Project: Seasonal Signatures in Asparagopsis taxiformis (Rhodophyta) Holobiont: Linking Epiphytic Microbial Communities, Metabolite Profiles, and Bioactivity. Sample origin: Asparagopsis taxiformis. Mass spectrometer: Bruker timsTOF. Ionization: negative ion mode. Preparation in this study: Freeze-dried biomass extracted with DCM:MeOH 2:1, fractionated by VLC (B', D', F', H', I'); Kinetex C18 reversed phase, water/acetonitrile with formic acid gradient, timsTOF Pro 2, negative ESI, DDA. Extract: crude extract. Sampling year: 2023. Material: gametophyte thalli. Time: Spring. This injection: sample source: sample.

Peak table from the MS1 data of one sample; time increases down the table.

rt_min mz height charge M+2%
0.48 136.878 8.6e4 - -
0.48 162.920 7.6e4 - -
0.48 160.922 7.5e4 - -
0.48 156.928 6.3e4 - -
0.48 284.734 6.2e4 - -
0.48 289.070 5.6e4 1 33
0.48 434.928 5.5e4 - -
0.48 438.924 5.3e4 - -
0.48 228.898 3.5e4 - -
0.48 226.900 3.3e4 - -
0.48 240.784 3.2e4 - -
0.48 198.799 3.1e4 - -
0.48 124.008 2.9e4 - -
0.48 140.873 2.8e4 - -
0.48 146.966 2.5e4 - -
0.48 242.782 2.1e4 - -
0.48 390.978 2.1e4 - -
0.48 243.099 2.0e4 - -
0.48 226.877 1.9e4 - -
0.48 152.039 1.9e4 - -
0.48 305.024 1.6e4 - -
0.48 200.797 1.6e4 - -
0.48 238.786 1.5e4 - -
0.48 196.801 1.4e4 - -
0.48 245.809 1.3e4 - -
0.48 540.831 1.3e4 - -
0.48 106.981 1.3e4 - -
0.48 330.806 1.3e4 - -
0.48 262.838 1.2e4 - -
0.48 119.947 1.2e4 - -
0.48 158.925 1.2e4 - -
0.48 298.806 1.1e4 - -
0.48 176.936 1.0e4 - -
0.48 110.976 8.1e3 - -
0.48 147.981 8.0e3 - -
0.48 206.912 7.1e3 - -
0.48 324.929 6.9e3 - -
0.48 143.992 6.9e3 - -
0.48 138.023 6.7e3 - -
0.48 247.807 6.6e3 - -
0.48 204.913 6.1e3 - -
0.48 282.947 5.9e3 - -
0.48 243.811 5.8e3 - -
0.48 178.893 5.8e3 - -
0.48 296.808 5.7e3 - -
0.48 300.803 5.7e3 - -
0.48 132.031 5.3e3 - -
0.48 218.790 5.1e3 - -
0.48 277.006 5.0e3 - -
0.48 131.047 4.9e3 - -
0.48 323.025 4.8e3 - -
0.48 172.062 4.7e3 - -
0.48 345.008 4.6e3 - -
0.48 120.970 4.6e3 - -
0.48 145.062 4.5e3 - -
0.48 220.787 3.8e3 - -
0.48 347.006 3.8e3 - -
0.48 238.994 3.6e3 - -
0.51 172.843 3.4e6 1 49
0.51 170.845 1.6e6 - -
0.51 218.832 9.7e5 1 58
0.51 216.833 7.8e5 1 -
0.51 214.835 3.9e5 - -
0.51 262.822 1.5e5 - -
0.51 264.820 1.5e5 - -
0.51 128.893 1.4e5 - -
0.51 224.879 5.2e4 - -
0.51 160.965 4.6e4 - -
0.51 222.881 4.1e4 - -
0.51 266.818 4.0e4 - -
0.51 146.949 3.5e4 - -
0.51 304.805 3.4e4 - -
0.51 130.891 3.4e4 - -
0.51 306.803 2.3e4 - -
0.51 418.782 1.8e4 - -
0.51 420.779 1.7e4 - -
0.51 256.840 1.7e4 - -
0.51 242.834 1.7e4 - -
0.51 302.807 1.6e4 - -
0.51 344.781 1.6e4 - -
0.51 162.962 1.6e4 - -
0.51 346.779 1.5e4 - -
0.51 244.831 1.5e4 - -
0.51 126.936 1.1e4 - -
0.51 148.947 1.1e4 - -
0.51 198.884 1.1e4 - -
0.51 174.881 1.1e4 - -
0.51 355.001 1.1e4 - -
0.51 310.809 1.1e4 - -
0.51 356.999 1.0e4 - -
0.51 194.926 1.0e4 - -
0.51 300.834 9.5e3 - -
0.51 118.912 9.4e3 - -
0.51 118.954 9.4e3 - -
0.51 120.910 9.3e3 - -
0.51 190.899 9.2e3 - -
0.51 103.004 7.9e3 - -
0.51 346.739 7.8e3 - -
0.51 348.736 7.8e3 - -
0.51 240.836 7.7e3 - -
